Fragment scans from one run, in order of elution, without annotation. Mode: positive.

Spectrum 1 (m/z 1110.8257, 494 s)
<pre>
146.980	4.4
204.090	5.9
766.965	4.9
780.550	100.0
781.557	76.0
782.561	17.6
806.543	4.8
</pre>

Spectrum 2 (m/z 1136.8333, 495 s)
<pre>
133.090	4.9
184.058	4.8
648.947	6.3
702.311	4.7
721.466	10.7
722.493	8.0
747.496	4.8
758.565	4.7
780.551	100.0
781.553	48.2
782.581	13.3
804.565	4.7
806.565	11.3
807.574	7.7
830.746	5.9
</pre>

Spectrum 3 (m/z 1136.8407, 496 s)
<pre>
184.070	4.1
721.479	8.3
722.476	4.6
780.552	100.0
781.548	49.4
782.552	14.7
807.604	4.6
</pre>

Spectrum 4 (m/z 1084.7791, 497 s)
<pre>
146.985	4.7
184.080	5.8
395.263	4.7
721.465	5.6
724.530	4.5
725.549	4.3
744.570	4.1
780.551	100.0
781.555	37.9
782.556	10.5
</pre>

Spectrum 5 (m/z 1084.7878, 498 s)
<pre>
597.484	6.0
721.506	5.2
722.478	4.3
780.549	100.0
781.564	42.8
782.541	11.2
</pre>

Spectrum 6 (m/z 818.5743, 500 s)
<pre>
146.982	10.6
184.074	100.0
185.078	12.9
</pre>

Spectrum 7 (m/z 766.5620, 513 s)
<pre>
86.103	6.4
146.985	15.1
147.104	4.9
184.076	100.0
185.079	10.8
186.076	5.3
597.478	4.9
627.536	14.4
628.535	5.9
721.468	5.1
758.585	5.2
</pre>

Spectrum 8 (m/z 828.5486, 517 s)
<pre>
86.101	22.1
117.094	6.2
120.977	5.5
127.084	6.0
131.089	5.5
131.114	6.3
145.122	9.7
146.983	90.9
147.102	14.5
177.114	17.2
184.075	100.0
185.082	5.7
189.167	5.7
205.142	9.6
257.144	5.4
258.242	6.0
277.092	5.5
306.986	8.0
468.366	6.3
487.305	6.3
623.451	6.9
623.489	15.8
624.493	7.9
625.506	11.0
645.487	95.8
646.485	35.2
647.496	11.8
648.478	6.4
649.506	7.3
732.508	6.9
769.476	61.8
770.480	47.2
771.477	8.4
772.504	5.7
780.562	7.6
828.545	77.7
</pre>

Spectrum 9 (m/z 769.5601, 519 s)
<pre>
86.102	4.1
184.074	100.0
185.076	4.8
213.121	4.1
627.536	19.7
628.528	9.4
629.542	5.0
758.565	25.6
759.570	8.1
</pre>

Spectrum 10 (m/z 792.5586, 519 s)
<pre>
88.047	5.1
117.089	4.1
129.096	4.8
184.075	100.0
185.076	5.4
186.070	4.6
191.133	4.9
380.954	6.0
540.899	4.3
651.518	4.5
653.580	6.1
748.500	5.7
758.580	6.6
758.605	6.9
760.581	6.0
780.547	26.3
781.567	6.4
788.570	4.5
790.532	16.1
</pre>

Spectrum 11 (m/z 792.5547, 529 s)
<pre>
133.091	9.9
143.094	4.3
145.128	4.1
147.104	10.8
164.013	8.6
172.107	4.3
184.074	100.0
185.079	12.2
191.130	12.7
201.147	4.1
233.233	4.5
238.155	4.7
293.140	5.3
293.192	9.2
605.538	8.1
606.554	4.1
624.508	5.5
645.481	10.0
649.517	4.1
650.517	8.4
651.547	11.0
652.537	9.4
653.552	4.4
721.469	5.4
758.569	4.8
759.570	5.8
780.276	4.1
780.354	4.2
780.482	6.2
780.556	22.2
781.558	10.8
782.544	8.9
790.542	10.2
</pre>

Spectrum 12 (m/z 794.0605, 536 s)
<pre>
103.067	4.0
118.096	4.4
133.089	6.3
145.122	4.8
161.120	7.9
165.105	4.7
177.121	12.1
184.075	100.0
185.073	9.4
201.147	4.3
205.138	5.9
294.189	4.4
390.258	4.2
403.232	5.7
419.264	4.9
431.265	5.3
605.551	4.9
606.561	5.5
651.527	7.6
652.523	10.0
653.546	6.3
737.441	6.3
742.911	4.4
747.494	6.8
748.486	5.4
749.505	4.1
758.570	6.3
759.580	8.3
780.552	12.5
781.550	13.2
782.561	7.2
790.534	10.8
791.552	4.5
</pre>

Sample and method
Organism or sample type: Mus musculus
Mass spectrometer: maXis 4G
Sample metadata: treatment: PLT bile acid gavage; extract: methanol-water (7:3); material: stomach
Title: Bile acids gavage experiment
